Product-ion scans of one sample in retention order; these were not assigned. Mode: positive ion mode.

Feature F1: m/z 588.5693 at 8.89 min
310.329 ... 100; 194.973 ... 80;
250.860 ... 66; 213.113 ... 59;
162.906 ... 56; 303.199 ... 56;
475.180 ... 56; 82.945 ... 54;
310.305 ... 54; 424.121 ... 54;
586.950 ... 54; 249.121 ... 51;
321.042 ... 51; 422.739 ... 51;
190.909 ... 49; 327.824 ... 49;
586.478 ... 49; 272.922 ... 46;
394.902 ... 46; 570.209 ... 46;
282.302 ... 44; 223.120 ... 41;
337.009 ... 41; 488.326 ... 41;
364.969 ... 39

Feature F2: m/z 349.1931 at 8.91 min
347.168 ... 100; 283.100 ... 55;
265.053 ... 47; 309.174 ... 47;
113.071 ... 45; 347.253 ... 45;
308.785 ... 42; 333.200 ... 36;
329.072 ... 30

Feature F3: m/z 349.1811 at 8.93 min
349.184 ... 100; 347.227 ... 8;
305.221 ... 6; 347.151 ... 6;
330.165 ... 5; 89.058 ... 5;
233.079 ... 4

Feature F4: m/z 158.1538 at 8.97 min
158.156 ... 100; 133.973 ... 15;
90.964 ... 9; 117.883 ... 7;
116.046 ... 6; 115.970 ... 6;
74.939 ... 5

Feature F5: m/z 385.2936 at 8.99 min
385.293 ... 100; 383.276 ... 26;
216.081 ... 13; 151.072 ... 11;
138.143 ... 9; 135.005 ... 8;
350.390 ... 7; 107.084 ... 7;
339.342 ... 7; 263.152 ... 6;
313.915 ... 6; 133.088 ... 6;
199.094 ... 6; 282.293 ... 6;
165.166 ... 5; 348.987 ... 5;
340.775 ... 4

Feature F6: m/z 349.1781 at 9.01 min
303.155 ... 100; 167.999 ... 94;
305.943 ... 82; 113.061 ... 70;
308.212 ... 70; 347.200 ... 70;
280.241 ... 55; 203.144 ... 51;
209.086 ... 51

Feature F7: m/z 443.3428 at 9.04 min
441.357 ... 100; 80.948 ... 91;
275.049 ... 67; 383.267 ... 67;
254.075 ... 56; 124.084 ... 54;
380.839 ... 51; 251.126 ... 44;
267.104 ... 42; 441.302 ... 42;
240.883 ... 40; 301.784 ... 40;
344.154 ... 40; 157.139 ... 39;
341.209 ... 39; 206.878 ... 37;
418.179 ... 37; 137.058 ... 33;
162.907 ... 33; 277.025 ... 33;
441.096 ... 32; 169.046 ... 28

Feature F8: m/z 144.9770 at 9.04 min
121.966 ... 100; 131.965 ... 19;
132.962 ... 5; 123.958 ... 4

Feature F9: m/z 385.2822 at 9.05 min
338.340 ... 100; 383.275 ... 98;
253.083 ... 58; 97.102 ... 55;
256.112 ... 52; 383.198 ... 45;
366.141 ... 37; 164.076 ... 35;
237.114 ... 34; 342.777 ... 32;
117.978 ... 31; 121.062 ... 27

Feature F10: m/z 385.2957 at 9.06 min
385.292 ... 100; 383.283 ... 16;
88.069 ... 11; 137.059 ... 9;
304.785 ... 9; 310.319 ... 9;
326.303 ... 9; 143.031 ... 8;
115.963 ... 7; 286.858 ... 7;
216.925 ... 7; 383.009 ... 6

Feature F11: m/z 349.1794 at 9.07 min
349.184 ... 100; 347.172 ... 8;
333.209 ... 4; 103.077 ... 4;
281.021 ... 4; 283.282 ... 4;
80.948 ... 4; 130.060 ... 3;
347.130 ... 3; 151.074 ... 3;
293.144 ... 3; 303.866 ... 3;
181.950 ... 3; 232.014 ... 3

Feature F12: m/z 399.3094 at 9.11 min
399.311 ... 100; 397.280 ... 14;
162.914 ... 8; 397.197 ... 7;
231.061 ... 6; 382.406 ... 6;
103.038 ... 5; 233.082 ... 5;
397.375 ... 5

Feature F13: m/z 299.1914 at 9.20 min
192.976 ... 100; 204.194 ... 88;
193.100 ... 85; 175.122 ... 79;
251.901 ... 76; 196.086 ... 73;
287.286 ... 70; 91.052 ... 67;
253.168 ... 64; 284.053 ... 58

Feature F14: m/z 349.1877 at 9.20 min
304.937 ... 100; 176.980 ... 93;
190.906 ... 82; 216.015 ... 82;
281.269 ... 82; 293.140 ... 82;
170.042 ... 79; 183.064 ... 79;
226.138 ... 75; 347.181 ... 71;
263.163 ... 68; 333.209 ... 68;
247.131 ... 61; 309.246 ... 57

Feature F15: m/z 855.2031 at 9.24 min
855.212 ... 100; 372.100 ... 33;
373.093 ... 26; 223.063 ... 26;
355.064 ... 17; 447.316 ... 17;
430.088 ... 17; 730.019 ... 16;
181.081 ... 16; 357.069 ... 15;
798.560 ... 15; 225.054 ... 14;
852.762 ... 14; 117.104 ... 14;
429.100 ... 14; 853.401 ... 14;
229.016 ... 13; 359.026 ... 13;
446.139 ... 13; 583.905 ... 13;
282.279 ... 13; 851.673 ... 13;
166.140 ... 13; 175.138 ... 13;
215.139 ... 13; 505.101 ... 13;
617.384 ... 12; 851.176 ... 12

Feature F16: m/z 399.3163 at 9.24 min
399.311 ... 100; 397.299 ... 19;
335.042 ... 10; 397.213 ... 10;
190.905 ... 10; 237.108 ... 10;
209.078 ... 9; 186.133 ... 8;
352.390 ... 7; 147.081 ... 7;
191.901 ... 7; 355.052 ... 7;
397.123 ... 7; 90.980 ... 6;
315.074 ... 6; 343.170 ... 6;
161.019 ... 6; 281.017 ... 6;
344.124 ... 6

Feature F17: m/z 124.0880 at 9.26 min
124.086 ... 100; 83.062 ... 1

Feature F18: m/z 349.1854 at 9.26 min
349.184 ... 100; 241.984 ... 6;
347.179 ... 6; 239.098 ... 4;
275.153 ... 4; 183.089 ... 3;
347.233 ... 3

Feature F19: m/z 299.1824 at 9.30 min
299.181 ... 100; 89.060 ... 8;
114.048 ... 8; 265.140 ... 8;
297.174 ... 8; 128.106 ... 7;
253.180 ... 7; 230.078 ... 6;
267.155 ... 6; 95.087 ... 6;
174.042 ... 5; 253.953 ... 5;
178.910 ... 5

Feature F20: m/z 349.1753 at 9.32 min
347.168 ... 100; 145.068 ... 32;
289.219 ... 30; 289.137 ... 29;
283.896 ... 25

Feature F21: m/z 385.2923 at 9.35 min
385.293 ... 100; 80.948 ... 14;
338.342 ... 13; 383.279 ... 13;
137.057 ... 7; 107.967 ... 6;
266.100 ... 6; 281.947 ... 6;
79.055 ... 6; 195.061 ... 6;
351.836 ... 6; 220.110 ... 5;
339.348 ... 5; 328.822 ... 5;
380.415 ... 5; 340.040 ... 4;
219.176 ... 4

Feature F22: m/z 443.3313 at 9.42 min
443.334 ... 100; 138.071 ... 12;
196.105 ... 9; 395.440 ... 8;
215.079 ... 7; 253.066 ... 6;
426.230 ... 6; 193.091 ... 6;
426.970 ... 6; 80.947 ... 6;
173.075 ... 6; 277.941 ... 6;
403.050 ... 6; 261.123 ... 5;
399.041 ... 5; 400.143 ... 5;
404.115 ... 5; 441.360 ... 5;
441.309 ... 5

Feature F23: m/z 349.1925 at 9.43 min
208.880 ... 100; 277.105 ... 68;
283.117 ... 62; 303.139 ... 59;
187.109 ... 57; 85.101 ... 51

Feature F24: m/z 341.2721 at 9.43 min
341.270 ... 100; 339.346 ... 22;
339.231 ... 11; 255.064 ... 9;
339.274 ... 8; 296.338 ... 8;
107.086 ... 7; 186.056 ... 7;
301.076 ... 7; 136.009 ... 7;
253.183 ... 7; 324.191 ... 7;
207.018 ... 7; 266.122 ... 7;
339.147 ... 5; 111.042 ... 5;
184.885 ... 5

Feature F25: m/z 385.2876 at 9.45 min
383.277 ... 100; 207.108 ... 78;
268.961 ... 61; 312.080 ... 59;
135.117 ... 55; 190.907 ... 55;
366.965 ... 49; 217.197 ... 43;
362.818 ... 41; 97.999 ... 39;
230.897 ... 39; 169.004 ... 37;
295.141 ... 33; 218.994 ... 31

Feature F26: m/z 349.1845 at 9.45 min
349.183 ... 100; 347.300 ... 6;
331.224 ... 6; 194.085 ... 5;
347.187 ... 5; 313.757 ... 5;
154.060 ... 4; 209.138 ... 4;
347.222 ... 4; 347.149 ... 4;
233.038 ... 4; 347.255 ... 3

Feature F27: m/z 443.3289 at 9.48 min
441.183 ... 100; 125.024 ... 88;
209.004 ... 85; 101.054 ... 79;
135.976 ... 76; 248.939 ... 76;
441.328 ... 74; 115.966 ... 68;
401.343 ... 68; 140.972 ... 62;
273.147 ... 62; 441.216 ... 62;
425.353 ... 59; 379.837 ... 56;
416.897 ... 47

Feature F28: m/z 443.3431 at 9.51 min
441.324 ... 100; 320.991 ... 44;
167.069 ... 38; 150.982 ... 35;
319.056 ... 35; 441.290 ... 35;
148.936 ... 32; 195.023 ... 32;
305.845 ... 29; 314.997 ... 29;
123.041 ... 26; 311.091 ... 26;
342.871 ... 26; 425.449 ... 24;
441.397 ... 24; 338.338 ... 23;
204.068 ... 20; 251.124 ... 19;
397.159 ... 19; 441.039 ... 19

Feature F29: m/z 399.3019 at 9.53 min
399.308 ... 100; 397.298 ... 11;
378.995 ... 7; 377.999 ... 7;
231.039 ... 5; 286.994 ... 5;
176.031 ... 4; 368.992 ... 4;
285.972 ... 4; 221.116 ... 4;
315.193 ... 4; 193.097 ... 3;
388.004 ... 3; 149.134 ... 3;
266.951 ... 3; 199.001 ... 3;
239.085 ... 3; 343.230 ... 3;
297.979 ... 3; 197.012 ... 3;
123.040 ... 3; 214.095 ... 3;
284.188 ... 3; 382.971 ... 3;
342.267 ... 3; 368.000 ... 3;
397.374 ... 3; 115.963 ... 2

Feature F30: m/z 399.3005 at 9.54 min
397.333 ... 100; 397.290 ... 83;
397.032 ... 40; 265.249 ... 39;
265.093 ... 34; 387.008 ... 34;
139.070 ... 33; 113.065 ... 31;
253.099 ... 31; 125.061 ... 30;
367.999 ... 30

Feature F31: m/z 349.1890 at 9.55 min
349.184 ... 100; 313.166 ... 5;
197.119 ... 4; 134.027 ... 3;
347.116 ... 3; 132.991 ... 3;
223.127 ... 3; 291.195 ... 3;
347.205 ... 2

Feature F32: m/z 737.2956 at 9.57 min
569.381 ... 100; 733.493 ... 23;
570.384 ... 21; 406.772 ... 12;
735.495 ... 11; 489.066 ... 11;
567.118 ... 11; 115.105 ... 10;
233.178 ... 9; 184.888 ... 9;
534.899 ... 9; 210.992 ... 9;
731.236 ... 9; 275.014 ... 8;
471.012 ... 8; 734.525 ... 8;
107.979 ... 8; 400.975 ... 8;
416.286 ... 8; 610.976 ... 8;
415.240 ... 7; 563.944 ... 7;
734.600 ... 7; 190.903 ... 7;
403.157 ... 7; 599.833 ... 7;
675.986 ... 7; 689.567 ... 7

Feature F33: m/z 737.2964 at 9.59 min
569.384 ... 100; 570.380 ... 51;
217.107 ... 14; 622.924 ... 9;
243.165 ... 8; 639.305 ... 8;
734.503 ... 7; 735.402 ... 7;
397.075 ... 7; 458.748 ... 7;
293.195 ... 7; 734.177 ... 7;
203.048 ... 6; 172.115 ... 6;
637.271 ... 6; 209.084 ... 6;
422.227 ... 6; 639.404 ... 6;
735.640 ... 6; 80.947 ... 6;
141.126 ... 6; 158.125 ... 6;
190.967 ... 6; 389.262 ... 6;
400.731 ... 6; 447.239 ... 6;
735.281 ... 6; 548.367 ... 5

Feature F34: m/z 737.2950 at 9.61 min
569.379 ... 100; 570.380 ... 39;
457.258 ... 15; 735.503 ... 13;
735.095 ... 10; 297.707 ... 8;
401.118 ... 7; 367.910 ... 7;
189.175 ... 6; 101.096 ... 6;
185.037 ... 6; 228.142 ... 6;
735.738 ... 6; 409.260 ... 5;
232.130 ... 5; 236.131 ... 5;
439.264 ... 5; 407.233 ... 5;
726.469 ... 5; 346.139 ... 5;
457.317 ... 5; 544.124 ... 5;
571.411 ... 5; 585.883 ... 5;
620.424 ... 5; 261.004 ... 4;
400.805 ... 4; 714.047 ... 4

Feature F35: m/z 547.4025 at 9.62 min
305.135 ... 100; 193.011 ... 63;
323.149 ... 24; 493.993 ... 14;
113.128 ... 12; 211.030 ... 12;
536.400 ... 11; 545.372 ... 11;
194.018 ... 10; 306.141 ... 10;
119.955 ... 10; 191.106 ... 10;
97.068 ... 9; 130.091 ... 9;
365.031 ... 8; 419.288 ... 8;
544.260 ... 8; 544.480 ... 8;
209.081 ... 8; 545.257 ... 8;
165.024 ... 7; 305.100 ... 7;
324.140 ... 7; 403.245 ... 7;
430.733 ... 7; 169.044 ... 6;
381.197 ... 6; 533.410 ... 6

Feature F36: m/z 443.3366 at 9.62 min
443.333 ... 100; 441.318 ... 21;
107.966 ... 11; 441.209 ... 10;
441.366 ... 9; 217.066 ... 8;
311.041 ... 7; 123.046 ... 7;
427.225 ... 6; 307.138 ... 6;
315.810 ... 6; 359.126 ... 6;
305.167 ... 6; 180.976 ... 5;
203.187 ... 5; 275.035 ... 5;
158.012 ... 5; 441.161 ... 5;
272.096 ... 4; 218.897 ... 4;
303.154 ... 4

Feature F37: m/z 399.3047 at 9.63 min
399.310 ... 100; 378.008 ... 12;
357.688 ... 4; 247.930 ... 4;
190.908 ... 4; 117.960 ... 4;
359.237 ... 4; 188.912 ... 3;
379.004 ... 3; 131.076 ... 3;
333.308 ... 3; 257.237 ... 3;
233.923 ... 3; 123.045 ... 3;
368.990 ... 3; 397.363 ... 3;
137.059 ... 3; 212.921 ... 3;
377.000 ... 3; 151.111 ... 2;
261.127 ... 2; 116.974 ... 2;
127.034 ... 2; 331.229 ... 2;
387.997 ... 2; 197.974 ... 2;
221.122 ... 2; 259.164 ... 2

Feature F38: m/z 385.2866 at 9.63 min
385.290 ... 100; 383.279 ... 12;
219.010 ... 7; 90.976 ... 7;
121.060 ... 7; 123.021 ... 6;
314.866 ... 6; 80.948 ... 6;
200.066 ... 6; 321.315 ... 6;
128.084 ... 5; 255.156 ... 4;
327.156 ... 4; 365.176 ... 4

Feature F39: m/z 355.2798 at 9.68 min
355.280 ... 100; 353.279 ... 19;
190.903 ... 11; 277.895 ... 11;
281.153 ... 10; 333.854 ... 10;
348.059 ... 10; 155.083 ... 9;
274.152 ... 8; 110.105 ... 6;
295.115 ... 6; 312.113 ... 6;
353.159 ... 6; 129.985 ... 5;
308.296 ... 5

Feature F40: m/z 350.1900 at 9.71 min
350.190 ... 100; 123.047 ... 14;
221.111 ... 13; 221.082 ... 11;
154.919 ... 10; 293.136 ... 10;
308.945 ... 10; 291.235 ... 8;
180.872 ... 8; 181.953 ... 8;
250.917 ... 8; 216.100 ... 7;
338.083 ... 7; 312.187 ... 7;
347.176 ... 7; 347.991 ... 7;
229.037 ... 6; 257.139 ... 6

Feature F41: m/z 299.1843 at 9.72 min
299.181 ... 100; 233.902 ... 10;
235.989 ... 8; 82.942 ... 6;
152.043 ... 6; 238.886 ... 6;
253.901 ... 6; 225.117 ... 5;
253.187 ... 5; 145.900 ... 5;
186.966 ... 5; 282.276 ... 4

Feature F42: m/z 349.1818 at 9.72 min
349.181 ... 100; 209.139 ... 5;
103.015 ... 5; 347.169 ... 4;
222.966 ... 4; 291.167 ... 4;
347.262 ... 4; 249.128 ... 3;
282.145 ... 3; 189.118 ... 3;
235.075 ... 2

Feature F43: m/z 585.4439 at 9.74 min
585.451 ... 100; 190.902 ... 33;
529.378 ... 13; 564.549 ... 12;
537.092 ... 11; 203.063 ... 10;
322.168 ... 9; 208.909 ... 9;
284.125 ... 8; 583.383 ... 8;
147.010 ... 8; 226.943 ... 8;
153.067 ... 8; 282.277 ... 8;
419.193 ... 7; 249.041 ... 7;
279.136 ... 7; 339.137 ... 7;
566.011 ... 7; 359.086 ... 6;
307.310 ... 6; 397.928 ... 6;
404.900 ... 6; 493.876 ... 6;
572.462 ... 6; 583.915 ... 6;
191.029 ... 6; 308.073 ... 6

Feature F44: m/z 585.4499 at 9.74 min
585.447 ... 100; 248.868 ... 14;
80.947 ... 9; 151.053 ... 9;
444.217 ... 8; 475.992 ... 8;
535.987 ... 8; 175.038 ... 7;
170.025 ... 7; 217.088 ... 7;
299.131 ... 7; 385.926 ... 6;
405.012 ... 6; 193.082 ... 6;
306.294 ... 6; 341.272 ... 6;
370.125 ... 6; 419.952 ... 6;
225.111 ... 6; 414.756 ... 6;
582.487 ... 6; 418.763 ... 6;
499.177 ... 6; 174.066 ... 5;
288.065 ... 5; 417.130 ... 5;
421.237 ... 5; 283.277 ... 5

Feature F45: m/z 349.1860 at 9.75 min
349.185 ... 100; 333.183 ... 9;
221.082 ... 9; 328.982 ... 6;
313.177 ... 5; 331.325 ... 5;
179.104 ... 5; 347.198 ... 5;
217.104 ... 4; 347.176 ... 4

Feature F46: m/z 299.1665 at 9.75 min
283.176 ... 100; 162.110 ... 53;
191.003 ... 44; 223.084 ... 44;
281.191 ... 44; 161.104 ... 42;
272.168 ... 39; 297.251 ... 39;
245.187 ... 32; 240.086 ... 30

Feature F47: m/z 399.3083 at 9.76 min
399.307 ... 100; 397.297 ... 8;
120.967 ... 5; 279.126 ... 5;
250.962 ... 4; 397.347 ... 4;
379.306 ... 4; 256.103 ... 4;
260.933 ... 4; 354.121 ... 4;
80.950 ... 4; 378.007 ... 4;
137.963 ... 3; 257.142 ... 3;
288.022 ... 3; 211.101 ... 3;
397.755 ... 3

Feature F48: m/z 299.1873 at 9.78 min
299.184 ... 100; 284.073 ... 7;
98.060 ... 6; 156.970 ... 6;
254.187 ... 5; 95.084 ... 5;
255.280 ... 4; 263.129 ... 4;
283.182 ... 4; 297.155 ... 3

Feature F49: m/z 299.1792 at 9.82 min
139.060 ... 100; 133.084 ... 97;
134.973 ... 81; 210.046 ... 70;
212.990 ... 62; 154.967 ... 59;
253.180 ... 54; 170.019 ... 51;
189.042 ... 51; 281.905 ... 51;
297.238 ... 49; 241.145 ... 46

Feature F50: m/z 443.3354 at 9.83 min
443.337 ... 100; 441.316 ... 11;
197.080 ... 7; 151.119 ... 6;
251.066 ... 5; 441.276 ... 5;
401.228 ... 5; 204.994 ... 5;
354.910 ... 5; 401.096 ... 5;
441.223 ... 5; 351.043 ... 4;
381.158 ... 4; 107.967 ... 4;
117.962 ... 4; 193.087 ... 4;
382.850 ... 4; 308.002 ... 4;
345.068 ... 4; 373.220 ... 3;
274.104 ... 3; 383.207 ... 3;
123.037 ... 3; 311.145 ... 3;
335.987 ... 3; 287.864 ... 3;
115.965 ... 3; 278.151 ... 3

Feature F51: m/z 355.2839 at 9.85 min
355.284 ... 100; 211.202 ... 6;
353.272 ... 6; 242.831 ... 6;
175.080 ... 5; 155.035 ... 5;
264.935 ... 5; 169.085 ... 5;
279.125 ... 5; 123.043 ... 4;
141.107 ... 4; 353.223 ... 4;
240.963 ... 4; 353.167 ... 4

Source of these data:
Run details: blank injection
